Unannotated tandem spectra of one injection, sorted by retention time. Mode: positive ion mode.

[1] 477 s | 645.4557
[87.043,7] [164.932,6] [191.999,6] [217.156,6] [255.230,6] [261.113,6] [290.179,7] [343.226,6] [376.263,9] [377.266,11] [419.286,7] [420.294,6] [532.372,14] [533.375,6] [587.315,7] [642.412,6] [643.538,6] [645.455,100]

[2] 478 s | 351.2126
[82.075,14] [86.097,17] [87.098,19] [93.073,23] [98.983,17] [102.099,14] [111.045,14] [125.002,16] [131.089,14] [136.107,14] [180.902,14] [182.112,15] [183.798,15] [184.073,100] [219.026,14] [239.083,16] [264.269,62] [297.186,14]

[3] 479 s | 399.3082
[95.082,10] [101.024,10] [102.053,11] [107.919,10] [121.106,11] [158.114,10] [163.104,9] [175.112,10] [184.073,10] [186.110,9] [217.200,9] [285.109,11] [286.112,10] [293.146,11] [336.992,10] [366.409,11] [397.232,19] [399.308,100]

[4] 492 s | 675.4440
[89.059,10] [110.098,9] [154.162,9] [211.108,9] [257.110,8] [262.107,8] [304.267,8] [309.193,8] [336.216,9] [372.033,8] [444.827,11] [447.144,8] [470.812,8] [562.357,9] [619.348,9] [658.082,13] [669.837,9] [675.442,100]

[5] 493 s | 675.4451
[90.065,5] [120.084,6] [129.141,4] [133.083,6] [154.098,5] [242.283,5] [268.267,5] [271.241,4] [275.128,5] [285.109,4] [299.246,5] [320.209,6] [322.179,4] [341.308,5] [514.364,4] [525.442,4] [620.758,5] [675.447,100]

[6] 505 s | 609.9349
[117.089,62] [157.105,27] [186.124,100] [204.162,28] [223.095,28] [233.174,53] [244.177,29] [303.210,28] [313.279,67] [331.213,49] [353.262,51] [389.250,49] [447.297,58] [503.316,35] [505.332,38] [563.372,59] [578.528,45] [608.371,30]

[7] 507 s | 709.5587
[102.067,6] [184.074,38] [185.077,13] [186.077,9] [341.757,6] [349.258,9] [353.268,100] [354.267,33] [355.268,7] [357.226,6] [379.281,77] [379.361,7] [380.286,24] [402.146,5] [413.308,6] [549.510,6] [612.421,5] [634.423,5]

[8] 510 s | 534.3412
[75.051,6] [166.093,9] [184.078,8] [203.114,8] [221.113,7] [222.107,14] [225.143,7] [279.032,8] [291.151,7] [349.669,7] [422.214,37] [422.275,6] [423.213,13] [425.229,7] [475.300,10] [478.283,16] [530.131,8] [534.342,100]

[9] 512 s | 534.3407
[92.097,4] [97.098,4] [97.868,4] [137.131,3] [161.984,4] [177.088,5] [222.111,9] [232.064,3] [306.127,3] [347.269,4] [366.154,5] [367.164,3] [422.215,28] [423.214,10] [474.299,3] [478.277,8] [487.687,3] [534.341,100]

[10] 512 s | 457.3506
[102.055,7] [120.940,6] [124.102,8] [135.118,7] [154.071,6] [156.110,6] [191.182,7] [202.108,6] [237.112,6] [326.690,6] [339.222,7] [347.202,6] [404.297,7] [411.084,8] [414.266,7] [426.793,7] [455.323,7] [457.350,100]

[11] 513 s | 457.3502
[103.052,9] [123.118,9] [130.065,8] [135.114,9] [145.079,10] [162.067,9] [169.044,8] [169.083,7] [223.164,9] [251.165,8] [267.203,8] [298.205,8] [319.068,8] [331.193,8] [366.296,9] [379.334,8] [417.733,8] [457.349,100]

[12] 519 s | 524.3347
[98.984,13] [123.070,11] [142.092,11] [163.036,11] [166.924,9] [184.170,12] [189.107,10] [191.111,9] [214.120,10] [224.195,10] [277.166,9] [288.197,100] [289.195,21] [290.210,10] [325.327,12] [384.353,9] [413.187,10] [505.338,9]

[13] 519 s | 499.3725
[107.053,11] [123.078,12] [124.053,12] [147.116,11] [163.114,18] [165.167,12] [179.076,18] [181.124,62] [182.126,29] [197.083,14] [206.127,13] [208.132,43] [236.129,100] [236.171,14] [237.133,32] [254.143,15] [355.185,11] [458.361,11]

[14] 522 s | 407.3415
[93.073,5] [124.091,6] [128.086,6] [169.104,5] [173.095,5] [182.087,9] [183.114,5] [194.038,5] [195.097,6] [197.132,5] [223.098,5] [297.111,6] [308.216,6] [321.234,6] [334.174,5] [366.871,6] [371.247,5] [407.343,100]

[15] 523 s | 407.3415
[155.019,7] [170.106,7] [172.143,7] [182.086,10] [183.090,12] [195.088,11] [205.087,7] [220.930,8] [226.221,8] [237.869,7] [243.202,7] [307.999,7] [321.163,7] [321.227,7] [361.318,7] [362.199,7] [405.405,7] [407.341,100]

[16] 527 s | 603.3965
[139.122,18] [203.073,14] [289.245,13] [301.183,17] [321.270,13] [325.213,16] [334.121,17] [361.212,28] [362.196,16] [390.185,13] [409.270,17] [410.272,18] [431.262,19] [491.270,22] [517.322,28] [521.396,17] [543.375,23] [603.399,100]

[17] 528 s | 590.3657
[188.146,9] [216.137,17] [223.092,8] [234.149,17] [235.144,10] [244.135,13] [260.136,9] [262.143,17] [280.156,39] [336.211,11] [358.202,12] [414.255,12] [470.322,18] [528.331,9] [530.347,52] [531.346,23] [588.370,14] [590.365,100]

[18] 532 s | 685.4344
[184.076,10] [205.109,6] [230.118,5] [243.125,6] [251.131,6] [280.269,7] [326.270,9] [336.179,6] [338.159,6] [365.251,6] [407.344,6] [435.286,7] [510.328,5] [575.433,5] [607.427,10] [608.398,5] [665.519,6] [685.434,100]

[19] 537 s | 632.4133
[262.139,5] [301.213,7] [308.148,4] [348.147,4] [458.249,5] [460.269,21] [461.275,5] [463.236,4] [502.276,4] [520.281,10] [521.294,5] [572.390,19] [573.391,9] [575.340,6] [576.381,7] [629.411,6] [630.406,8] [632.414,100]

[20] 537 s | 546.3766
[133.063,16] [161.060,9] [191.177,14] [197.081,10] [207.066,17] [225.076,11] [235.133,9] [264.125,9] [322.128,11] [431.250,13] [434.254,14] [435.258,19] [437.214,15] [489.316,20] [543.388,11] [544.358,13] [544.387,17] [546.376,100]

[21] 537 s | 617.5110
[234.119,13] [248.127,11] [270.095,12] [294.128,17] [305.175,12] [365.189,20] [366.201,9] [391.285,11] [393.962,14] [415.961,14] [455.986,13] [475.996,11] [477.992,17] [540.002,27] [558.009,15] [559.387,14] [615.581,21] [617.508,100]

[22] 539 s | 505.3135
[153.105,14] [175.115,16] [204.174,26] [204.194,14] [207.099,16] [209.118,15] [210.117,13] [237.112,49] [263.131,15] [379.149,18] [393.185,34] [442.297,20] [456.330,14] [490.277,15] [502.388,24] [503.328,15] [503.381,16] [505.315,100]

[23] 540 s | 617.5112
[182.083,24] [251.096,27] [265.287,26] [352.952,25] [391.280,34] [393.972,27] [413.976,37] [446.243,34] [455.996,48] [475.988,34] [506.275,43] [540.008,98] [556.387,24] [558.019,81] [558.388,42] [615.468,36] [615.581,35] [617.513,100]

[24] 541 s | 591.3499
[235.138,24] [245.117,19] [253.135,20] [263.124,37] [281.138,41] [282.137,28] [286.141,19] [289.191,19] [299.148,25] [309.329,25] [310.312,33] [322.169,23] [350.158,32] [420.215,37] [531.326,45] [588.563,19] [589.344,32] [591.353,100]

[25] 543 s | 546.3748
[169.050,8] [195.069,9] [195.105,12] [262.145,10] [276.161,10] [304.113,10] [322.127,12] [325.086,11] [417.241,12] [432.238,18] [433.234,12] [434.249,45] [435.253,9] [438.251,9] [489.308,11] [543.372,9] [544.361,33] [546.377,100]

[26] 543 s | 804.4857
[86.099,13] [121.040,16] [184.075,69] [241.065,14] [284.001,24] [303.002,13] [381.300,27] [413.258,22] [445.287,15] [446.294,14] [521.532,14] [551.506,13] [572.326,15] [622.604,15] [744.470,30] [801.498,17] [802.484,14] [804.487,100]

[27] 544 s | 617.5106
[293.175,12] [329.192,13] [331.957,14] [334.129,17] [351.976,11] [356.194,13] [417.273,16] [446.254,12] [446.294,11] [475.997,16] [477.314,11] [478.325,12] [505.290,14] [506.280,11] [540.011,41] [554.404,12] [615.578,17] [617.510,100]

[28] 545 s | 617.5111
[149.061,19] [208.144,17] [289.878,17] [293.173,31] [334.128,20] [413.970,20] [417.272,19] [446.251,34] [455.988,18] [477.995,33] [505.285,46] [506.278,27] [507.268,22] [540.008,68] [558.021,24] [558.373,26] [615.576,62] [617.510,100]

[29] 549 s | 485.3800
[49.989,12] [96.087,12] [169.055,11] [191.149,13] [216.082,15] [233.144,12] [236.104,13] [253.142,13] [273.088,12] [279.195,10] [311.290,12] [369.324,12] [441.299,12] [442.289,15] [442.776,11] [443.303,11] [467.016,11] [485.382,100]

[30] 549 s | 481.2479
[83.086,9] [91.053,9] [121.062,11] [132.088,9] [159.079,20] [188.108,11] [197.082,9] [199.090,9] [235.049,15] [286.238,9] [322.272,9] [333.208,10] [399.432,9] [425.191,20] [426.190,14] [441.298,12] [442.303,15] [481.249,100]

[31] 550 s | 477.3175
[131.094,14] [159.080,22] [161.102,16] [165.170,18] [185.098,14] [197.104,16] [261.123,16] [291.082,50] [347.142,62] [348.143,23] [365.193,30] [403.203,100] [403.273,15] [404.208,41] [404.277,16] [405.205,23] [475.318,20] [477.321,96]

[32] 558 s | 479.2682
[98.114,18] [124.111,12] [129.926,14] [133.988,13] [142.087,11] [151.109,13] [192.126,17] [219.079,12] [233.195,14] [260.215,10] [283.239,11] [299.174,12] [317.274,13] [361.704,11] [461.525,13] [477.335,10] [477.378,17] [479.264,100]

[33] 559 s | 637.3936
[165.090,14] [177.149,14] [211.097,100] [224.136,14] [233.083,20] [244.174,14] [250.251,14] [252.267,25] [264.268,46] [265.274,25] [271.117,27] [271.156,14] [292.159,14] [524.303,15] [554.407,30] [577.377,25] [635.372,54] [637.394,80]

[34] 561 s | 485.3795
[95.086,14] [133.099,15] [135.077,12] [165.126,15] [183.101,12] [217.194,13] [223.107,12] [225.074,13] [226.089,15] [235.148,12] [269.205,12] [308.327,15] [326.284,14] [339.244,12] [358.151,14] [449.780,15] [460.389,19] [485.380,100]

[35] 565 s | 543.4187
[93.071,18] [137.058,19] [139.077,20] [155.070,17] [156.066,46] [165.058,18] [167.069,20] [183.066,74] [185.081,62] [225.078,24] [227.093,21] [258.134,36] [266.285,22] [284.297,29] [370.258,58] [482.384,17] [483.389,20] [543.422,100]

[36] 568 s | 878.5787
[217.105,22] [219.175,15] [415.174,77] [416.181,20] [471.236,93] [472.243,27] [527.298,100] [528.301,33] [581.235,59] [582.240,16] [583.368,18] [619.290,30] [637.299,34] [638.295,16] [676.355,14] [693.360,29] [731.410,19] [732.424,16]

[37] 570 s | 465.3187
[104.098,13] [114.065,12] [115.956,13] [122.064,13] [141.057,45] [157.050,17] [164.111,13] [183.066,12] [210.099,12] [281.085,17] [348.318,12] [351.178,22] [353.198,25] [391.313,14] [395.224,12] [405.295,13] [463.309,20] [465.319,100]

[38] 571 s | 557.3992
[123.083,17] [149.061,39] [151.074,24] [165.058,20] [169.051,60] [169.086,25] [177.052,19] [177.086,27] [179.032,35] [179.071,23] [195.065,100] [197.081,58] [221.043,30] [222.045,23] [223.060,46] [239.051,33] [241.071,31] [267.142,18]

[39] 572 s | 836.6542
[133.086,9] [184.076,12] [260.176,9] [264.265,10] [282.266,10] [299.260,12] [319.164,9] [350.224,9] [369.296,9] [406.222,9] [411.189,8] [503.271,9] [515.135,8] [649.406,9] [772.495,10] [809.498,9] [833.587,9] [836.657,100]

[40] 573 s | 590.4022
[97.099,10] [123.041,12] [140.961,10] [222.108,16] [251.837,10] [262.255,10] [278.170,18] [286.136,11] [301.282,10] [307.190,11] [309.321,14] [310.310,28] [311.290,15] [327.340,12] [366.156,10] [478.276,61] [588.419,11] [590.402,100]

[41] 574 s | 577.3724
[133.113,13] [179.080,12] [181.046,13] [184.073,22] [237.066,13] [241.068,18] [260.195,12] [362.244,13] [404.206,15] [435.344,12] [465.248,32] [537.309,100] [537.391,20] [538.313,50] [538.363,20] [575.416,14] [575.525,34] [577.369,40]

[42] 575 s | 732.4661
[184.073,15] [233.154,6] [261.169,5] [288.159,8] [306.168,24] [307.172,8] [324.181,7] [367.190,4] [573.504,4] [589.517,7] [590.525,4] [620.337,9] [621.338,4] [672.444,20] [673.441,9] [674.444,4] [730.449,8] [732.466,100]

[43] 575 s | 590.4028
[87.043,10] [177.089,39] [178.090,10] [191.105,10] [193.121,15] [240.103,8] [253.195,10] [265.176,9] [281.170,11] [366.151,11] [385.148,8] [391.283,11] [478.271,46] [479.292,11] [480.273,11] [531.366,10] [588.390,9] [590.404,100]

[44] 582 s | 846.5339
[103.038,12] [202.148,12] [260.134,11] [274.976,13] [411.149,11] [427.393,12] [463.238,12] [477.309,24] [489.388,12] [560.395,13] [784.489,12] [784.528,12] [807.993,15] [842.503,15] [843.542,15] [844.527,18] [844.648,14] [846.529,100]

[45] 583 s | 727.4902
[242.153,13] [262.143,12] [277.154,12] [288.160,33] [306.169,59] [324.180,42] [325.183,13] [361.211,63] [362.217,17] [364.175,13] [366.192,41] [379.218,13] [388.246,37] [389.247,21] [589.518,20] [685.435,100] [686.438,57] [727.481,94]

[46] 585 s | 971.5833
[206.090,9] [242.286,9] [259.169,77] [259.211,23] [259.292,10] [260.174,78] [463.354,10] [583.391,12] [642.414,10] [694.364,15] [734.433,11] [803.486,10] [804.468,10] [808.260,10] [938.586,43] [939.590,28] [968.652,9] [971.583,100]

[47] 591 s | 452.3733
[128.875,11] [136.112,13] [150.092,27] [155.112,9] [171.006,12] [182.118,13] [189.011,18] [228.129,9] [229.013,8] [262.026,8] [301.139,50] [302.149,9] [317.196,8] [319.114,8] [375.199,11] [413.266,100] [414.270,28] [431.372,8]

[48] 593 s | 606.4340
[145.086,21] [207.141,21] [213.113,24] [216.136,22] [217.124,33] [258.147,72] [276.161,100] [277.160,21] [322.164,59] [323.170,20] [336.178,53] [413.259,22] [434.292,39] [494.369,20] [495.317,25] [496.300,29] [604.401,39] [606.433,98]

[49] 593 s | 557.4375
[89.059,9] [179.069,12] [205.171,11] [234.111,19] [239.051,13] [251.137,11] [255.115,11] [317.189,12] [386.234,20] [387.225,12] [391.305,9] [413.265,11] [446.245,10] [498.359,12] [499.351,10] [555.404,9] [555.436,10] [557.436,100]

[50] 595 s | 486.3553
[126.092,14] [139.073,12] [144.077,12] [167.072,15] [181.089,12] [184.135,14] [195.072,14] [206.147,13] [209.073,16] [255.233,15] [262.106,21] [270.096,15] [282.089,13] [374.231,42] [375.233,21] [484.383,24] [484.483,12] [486.356,100]

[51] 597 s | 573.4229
[149.061,9] [169.086,10] [177.094,10] [179.033,13] [195.066,9] [219.112,13] [221.045,15] [223.057,14] [241.072,33] [247.105,29] [248.089,14] [297.129,11] [331.235,31] [359.230,15] [460.269,12] [461.300,33] [462.308,9] [573.420,100]

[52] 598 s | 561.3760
[128.095,14] [162.905,13] [237.115,42] [277.838,13] [282.283,20] [286.126,18] [307.108,16] [337.111,14] [363.171,18] [404.309,13] [419.239,19] [434.204,13] [449.253,22] [451.256,13] [489.265,14] [559.388,52] [559.435,32] [561.374,100]

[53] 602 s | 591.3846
[109.099,18] [125.065,16] [143.093,18] [193.051,33] [211.059,25] [212.068,17] [213.072,18] [307.108,17] [309.323,18] [310.314,29] [328.198,18] [383.321,18] [479.258,48] [546.373,18] [588.420,16] [589.414,32] [589.499,19] [591.387,100]

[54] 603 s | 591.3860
[179.070,9] [193.049,22] [211.060,25] [213.083,10] [229.071,13] [267.120,16] [367.140,10] [407.260,9] [419.247,10] [476.306,10] [479.261,27] [480.253,11] [531.373,13] [532.374,12] [589.353,10] [589.426,10] [589.545,11] [591.386,100]

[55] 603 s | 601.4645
[140.107,7] [154.051,6] [222.191,8] [225.146,7] [263.238,6] [276.184,7] [286.217,7] [287.234,7] [291.128,7] [311.171,7] [313.271,8] [323.293,9] [421.256,10] [428.285,7] [435.283,7] [440.440,7] [473.393,6] [601.465,100]

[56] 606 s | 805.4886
[149.058,11] [163.113,13] [267.120,14] [323.190,8] [415.176,100] [416.177,29] [471.238,69] [472.241,24] [527.302,54] [528.305,14] [529.299,9] [563.229,25] [564.224,10] [581.239,15] [619.288,13] [620.291,10] [676.352,9] [731.417,8]

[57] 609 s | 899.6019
[85.029,8] [87.057,6] [115.084,8] [219.174,30] [243.283,7] [284.706,8] [287.160,7] [369.228,7] [376.108,8] [379.137,7] [406.180,8] [487.332,7] [545.357,7] [662.081,7] [842.611,9] [881.673,7] [893.773,7] [899.599,100]

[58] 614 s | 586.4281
[165.055,12] [177.088,41] [193.049,26] [193.121,17] [194.049,11] [195.064,12] [211.060,100] [212.064,20] [213.076,25] [214.077,13] [267.125,14] [268.124,10] [269.136,19] [309.213,18] [335.213,14] [391.297,10] [441.322,17] [545.354,14]

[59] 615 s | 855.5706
[248.164,13] [360.184,23] [370.214,18] [377.176,13] [415.222,37] [416.228,15] [420.200,16] [421.258,17] [434.253,13] [451.242,16] [516.326,13] [686.463,20] [691.442,22] [782.538,13] [795.548,13] [798.524,12] [853.550,18] [855.571,100]

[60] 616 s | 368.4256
[126.125,7] [128.111,7] [131.075,12] [150.126,10] [152.052,9] [184.886,9] [199.020,8] [200.205,10] [226.257,7] [239.155,9] [240.236,10] [274.225,9] [323.129,8] [324.322,12] [325.327,9] [349.328,8] [366.392,12] [368.427,100]

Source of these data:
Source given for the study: Homo sapiens
Mass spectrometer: maXis
Preparation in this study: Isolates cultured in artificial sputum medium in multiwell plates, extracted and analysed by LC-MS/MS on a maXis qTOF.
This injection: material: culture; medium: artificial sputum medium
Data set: CF Strains ASM Media
Tags: Cystic Fibrosis, isolates, pathogen
Repository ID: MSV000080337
